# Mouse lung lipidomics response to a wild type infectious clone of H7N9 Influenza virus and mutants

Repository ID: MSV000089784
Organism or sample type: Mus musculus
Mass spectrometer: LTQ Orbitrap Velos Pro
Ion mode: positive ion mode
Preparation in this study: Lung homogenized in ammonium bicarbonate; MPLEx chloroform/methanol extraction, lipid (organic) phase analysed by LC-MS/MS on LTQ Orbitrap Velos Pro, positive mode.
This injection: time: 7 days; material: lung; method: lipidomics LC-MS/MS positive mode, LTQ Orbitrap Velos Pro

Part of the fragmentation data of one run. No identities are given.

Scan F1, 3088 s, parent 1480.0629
mass=1421.127;height=16
mass=943.786;height=8
mass=904.862;height=8
mass=774.795;height=11
mass=773.803;height=14
mass=760.658;height=63
mass=759.649;height=100
mass=758.650;height=47
mass=748.722;height=8
mass=735.762;height=8
mass=734.735;height=14
mass=722.706;height=44
mass=721.673;height=85
mass=720.756;height=60

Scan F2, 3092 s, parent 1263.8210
mass=1220.053;height=26
mass=1117.806;height=14
mass=1102.064;height=21
mass=973.938;height=23
mass=972.900;height=45
mass=971.917;height=86
mass=970.975;height=58
mass=962.042;height=14
mass=956.916;height=100
mass=794.391;height=38
mass=784.704;height=24
mass=742.688;height=18
mass=613.961;height=15
mass=480.397;height=15

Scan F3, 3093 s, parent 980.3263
mass=962.956;height=98
mass=962.328;height=100
mass=922.460;height=25
mass=843.898;height=28
mass=840.130;height=25
mass=803.850;height=22
mass=707.594;height=57
mass=700.448;height=26
mass=596.429;height=24
mass=503.105;height=79
mass=429.066;height=43
mass=341.054;height=31
mass=325.214;height=43
mass=281.052;height=74

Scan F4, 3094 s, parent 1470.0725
mass=1470.075;height=35
mass=1411.062;height=53
mass=1410.287;height=36
mass=1218.079;height=29
mass=1194.066;height=27
mass=1063.894;height=75
mass=917.734;height=30
mass=784.902;height=31
mass=750.639;height=27
mass=749.540;height=100
mass=748.671;height=79
mass=723.638;height=44
mass=722.567;height=62
mass=687.731;height=37

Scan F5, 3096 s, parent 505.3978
mass=496.945;height=22
mass=488.406;height=32
mass=487.479;height=100
mass=460.345;height=43
mass=446.319;height=13
mass=417.141;height=84
mass=408.150;height=16
mass=407.304;height=24
mass=343.069;height=22
mass=341.148;height=17
mass=283.029;height=93
mass=282.062;height=44
mass=281.046;height=68
mass=221.124;height=13

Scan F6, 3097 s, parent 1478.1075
mass=1419.134;height=7
mass=941.709;height=6
mass=903.673;height=5
mass=772.663;height=16
mass=760.612;height=3
mass=759.450;height=2
mass=758.640;height=100
mass=746.630;height=21
mass=734.599;height=12
mass=732.630;height=19
mass=721.337;height=3
mass=720.608;height=83

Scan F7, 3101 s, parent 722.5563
mass=186.077;height=11
mass=185.076;height=25
mass=184.072;height=100

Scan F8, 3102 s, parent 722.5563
mass=598.597;height=5
mass=186.051;height=13
mass=185.044;height=31
mass=184.063;height=100

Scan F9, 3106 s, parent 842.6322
mass=824.767;height=5
mass=785.479;height=2
mass=784.656;height=100
mass=783.574;height=32
mass=782.638;height=2
mass=701.633;height=22
mass=659.582;height=6
mass=657.680;height=91
mass=656.674;height=14
mass=655.657;height=9
mass=544.437;height=2
mass=184.151;height=3

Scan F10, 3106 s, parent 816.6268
mass=798.727;height=4
mass=772.454;height=3
mass=758.665;height=53
mass=757.606;height=7
mass=756.637;height=12
mass=675.666;height=33
mass=631.655;height=77
mass=630.758;height=4
mass=629.736;height=3
mass=550.377;height=17
mass=506.470;height=3
mass=184.861;height=5
mass=184.034;height=100

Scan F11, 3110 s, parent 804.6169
mass=786.590;height=4
mass=761.548;height=3
mass=746.647;height=22
mass=745.581;height=53
mass=681.504;height=4
mass=663.599;height=100
mass=621.650;height=10
mass=619.647;height=4
mass=605.606;height=3
mass=184.049;height=5

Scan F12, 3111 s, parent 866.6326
mass=848.658;height=11
mass=808.652;height=12
mass=807.623;height=5
mass=806.896;height=4
mass=782.581;height=2
mass=682.656;height=3
mass=681.628;height=100
mass=627.689;height=2
mass=528.602;height=3
mass=502.410;height=3
mass=395.306;height=3
mass=184.044;height=3

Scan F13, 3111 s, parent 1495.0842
mass=1422.223;height=11
mass=1397.555;height=13
mass=1354.188;height=14
mass=1131.037;height=9
mass=788.697;height=9
mass=787.725;height=16
mass=774.807;height=9
mass=763.614;height=13
mass=760.750;height=11
mass=749.609;height=23
mass=748.681;height=100
mass=747.689;height=63
mass=746.728;height=28
mass=735.668;height=11

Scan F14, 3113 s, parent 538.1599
mass=417.033;height=75
mass=416.035;height=14
mass=361.025;height=22
mass=346.973;height=31
mass=344.975;height=14
mass=301.058;height=100
mass=300.061;height=38
mass=299.060;height=86
mass=283.047;height=72
mass=282.050;height=29
mass=281.050;height=63
mass=167.055;height=20
mass=151.041;height=24
mass=149.044;height=94

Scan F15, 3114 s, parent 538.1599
mass=521.151;height=100
mass=505.184;height=41
mass=283.104;height=12
mass=282.087;height=5
mass=281.084;height=10

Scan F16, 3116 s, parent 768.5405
mass=709.539;height=100
mass=627.577;height=17
mass=626.594;height=3
mass=585.526;height=16
mass=527.418;height=3
mass=184.986;height=6
mass=184.033;height=33

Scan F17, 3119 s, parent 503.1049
mass=415.035;height=6
mass=359.027;height=11
mass=344.975;height=42
mass=341.016;height=6
mass=326.964;height=10
mass=299.060;height=63
mass=283.029;height=3
mass=281.050;height=45
mass=264.268;height=5
mass=239.094;height=7
mass=221.083;height=15
mass=167.054;height=22
mass=149.044;height=100
mass=147.065;height=6

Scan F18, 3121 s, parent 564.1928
mass=547.521;height=66
mass=546.618;height=100
mass=545.545;height=32
mass=528.260;height=46
mass=519.270;height=57
mass=503.164;height=19
mass=445.207;height=50
mass=346.276;height=15
mass=281.070;height=19
mass=280.215;height=16
mass=260.222;height=17
mass=252.206;height=17
mass=233.295;height=17
mass=149.072;height=18

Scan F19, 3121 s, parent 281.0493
mass=265.153;height=14
mass=264.238;height=17
mass=263.189;height=100
mass=262.243;height=8
mass=245.271;height=64
mass=221.129;height=16
mass=211.118;height=11
mass=207.237;height=34
mass=199.152;height=10
mass=197.226;height=10
mass=171.101;height=9
mass=137.176;height=20
mass=135.155;height=15
mass=123.130;height=21

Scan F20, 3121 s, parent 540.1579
mass=419.031;height=59
mass=417.032;height=20
mass=346.973;height=19
mass=303.055;height=39
mass=302.058;height=32
mass=301.058;height=100
mass=300.061;height=25
mass=299.060;height=22
mass=285.044;height=24
mass=284.048;height=22
mass=283.047;height=65
mass=281.050;height=21
mass=151.041;height=47
mass=149.044;height=61

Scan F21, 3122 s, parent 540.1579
mass=523.775;height=5
mass=523.139;height=100
mass=507.178;height=39
mass=506.388;height=3
mass=285.069;height=6
mass=284.071;height=5
mass=283.063;height=12
mass=282.076;height=3
mass=281.097;height=3

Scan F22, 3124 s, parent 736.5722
mass=186.077;height=11
mass=185.076;height=26
mass=184.072;height=100
mass=124.999;height=3

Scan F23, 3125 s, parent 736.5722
mass=185.991;height=11
mass=184.997;height=26
mass=184.020;height=100

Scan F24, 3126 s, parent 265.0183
mass=247.150;height=100
mass=246.254;height=11
mass=219.118;height=7
mass=207.134;height=10
mass=201.115;height=9
mass=193.071;height=10
mass=191.147;height=9
mass=165.094;height=11
mass=155.192;height=10
mass=149.087;height=16
mass=139.105;height=8
mass=137.114;height=10
mass=123.088;height=7
mass=113.144;height=7

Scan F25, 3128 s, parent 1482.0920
mass=1423.309;height=10
mass=930.967;height=6
mass=918.774;height=6
mass=762.677;height=6
mass=761.784;height=19
mass=760.700;height=11
mass=750.815;height=11
mass=749.646;height=19
mass=748.638;height=75
mass=747.696;height=100
mass=746.652;height=57
mass=736.672;height=48
mass=735.650;height=99
mass=734.648;height=69

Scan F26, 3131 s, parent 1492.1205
mass=1433.280;height=6
mass=941.670;height=5
mass=917.760;height=6
mass=772.704;height=15
mass=760.709;height=2
mass=758.683;height=100
mass=757.688;height=17
mass=756.708;height=8
mass=748.693;height=13
mass=746.683;height=13
mass=735.490;height=2
mass=734.665;height=89
mass=698.645;height=3
mass=574.570;height=2

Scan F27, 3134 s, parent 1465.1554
mass=917.715;height=100
mass=748.692;height=8
mass=745.725;height=4
mass=734.652;height=75
mass=731.718;height=57
mass=731.013;height=3

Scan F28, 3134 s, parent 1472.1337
mass=186.077;height=12
mass=185.076;height=21
mass=184.072;height=100
mass=124.999;height=5

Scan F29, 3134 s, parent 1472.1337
mass=1413.228;height=6
mass=920.759;height=7
mass=919.855;height=7
mass=918.744;height=2
mass=752.722;height=3
mass=751.780;height=12
mass=750.681;height=14
mass=749.681;height=12
mass=748.684;height=4
mass=738.653;height=23
mass=737.666;height=73
mass=736.698;height=100
mass=735.693;height=79
mass=734.701;height=27

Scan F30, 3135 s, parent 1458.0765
mass=1399.171;height=11
mass=766.655;height=30
mass=751.841;height=16
mass=750.885;height=12
mass=738.765;height=30
mass=737.640;height=100
mass=736.760;height=80
mass=735.667;height=91
mass=734.825;height=35
mass=724.685;height=32
mass=723.773;height=44
mass=722.736;height=72
mass=721.955;height=86
mass=720.725;height=26
